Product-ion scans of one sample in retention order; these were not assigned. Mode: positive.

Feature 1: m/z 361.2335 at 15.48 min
95.084		5,
117.960		5,
119.084		5,
120.097		6,
129.995		7,
136.072		5,
146.061		5,
205.065		5,
228.259		6,
241.088		5,
248.094		7,
249.107		19,
251.094		7,
256.974		6,
268.292		13,
292.216		6,
303.071		5,
315.153		6,
344.307		7,
359.222		8,
359.252		8,
361.238		100

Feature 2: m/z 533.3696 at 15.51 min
121.063		16,
133.087		44,
147.080		18,
149.094		9,
149.109		9,
165.091		15,
177.112		27,
191.106		10,
233.184		51,
277.214		33,
278.207		12,
318.235		16,
318.787		10,
320.264		19,
359.239		13,
363.792		13,
381.812		10,
408.787		17,
429.343		9,
453.779		16,
531.387		100,
533.370		94

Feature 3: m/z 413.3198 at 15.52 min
119.087		2,
132.980		1,
133.025		1,
170.115		1,
172.112		1,
207.183		1,
242.092		1,
243.065		1,
251.220		1,
252.167		2,
261.960		1,
303.087		1,
309.123		1,
346.303		1,
348.228		1,
366.427		1,
369.357		2,
396.205		1,
411.227		2,
411.337		2,
411.379		1,
413.324		100

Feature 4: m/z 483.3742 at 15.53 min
121.100		7,
140.146		6,
156.083		10,
170.970		8,
172.116		9,
218.074		8,
232.091		7,
318.192		7,
318.244		12,
320.265		12,
348.220		7,
375.257		9,
417.282		6,
421.334		18,
422.340		13,
423.348		6,
439.215		9,
466.310		6,
481.219		7,
481.276		14,
481.367		29,
483.369		100

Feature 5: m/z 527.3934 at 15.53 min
111.045		6,
155.135		6,
232.090		6,
232.980		7,
233.103		7,
255.048		6,
259.163		6,
301.081		6,
317.177		7,
320.258		12,
350.232		6,
404.248		7,
439.205		11,
439.270		6,
445.225		7,
465.354		12,
466.344		12,
509.218		14,
525.332		15,
525.410		24,
525.845		16,
527.391		100

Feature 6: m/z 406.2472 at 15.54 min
107.975		20,
112.047		29,
119.084		69,
129.991		34,
142.061		49,
149.030		25,
155.070		23,
155.088		25,
159.000		22,
171.068		27,
171.099		19,
187.072		34,
196.114		62,
236.097		20,
293.138		100,
294.143		23,
320.258		59,
320.294		23,
334.180		24,
356.860		21,
390.218		19,
404.217		27

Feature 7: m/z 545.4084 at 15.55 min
135.005		1,
217.144		1,
226.961		1,
252.160		1,
266.140		1,
307.130		1,
307.977		1,
314.113		1,
334.246		1,
371.224		1,
417.223		1,
437.200		5,
437.235		3,
438.186		1,
439.199		1,
487.355		1,
501.766		1,
542.015		1,
543.344		1,
543.438		4,
543.495		1,
545.406		100

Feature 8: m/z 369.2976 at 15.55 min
97.063		5,
131.090		6,
165.094		4,
219.073		6,
261.107		4,
283.274		4,
285.321		7,
306.272		4,
324.328		49,
325.341		11,
326.348		12,
354.371		5,
369.297		100

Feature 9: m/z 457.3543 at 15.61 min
118.971		1,
119.086		1,
133.032		1,
219.991		1,
255.143		1,
320.257		1,
331.112		1,
371.192		1,
455.351		2,
457.351		100

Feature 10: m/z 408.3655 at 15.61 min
112.049		6,
119.109		3,
196.111		13,
294.132		3,
391.235		4,
406.262		100

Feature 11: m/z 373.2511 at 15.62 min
104.962		32,
111.114		40,
119.086		29,
125.061		34,
137.103		30,
149.136		28,
264.147		40,
283.272		51,
317.200		33,
353.151		28,
371.242		47,
371.277		100

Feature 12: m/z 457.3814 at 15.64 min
119.087		72,
135.076		25,
189.019		46,
313.161		34,
315.120		30,
318.239		25,
320.253		47,
455.330		100,
455.390		38

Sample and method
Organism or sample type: Penicillium solitum
Acquired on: compact
Preparation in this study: Cultures grown on Cheese Curd Agar, extracted with acetonitrile, analysed by LC-MS/MS on a Bruker compact instrument.
This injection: extract: acetonitrile; medium: Cheese Curd Agar; method: LC-MS/MS, Bruker compact; genotype: laeA knockout
Title: 20200304 WT laeA P.solitum extracts
Keywords: fungi, laeA
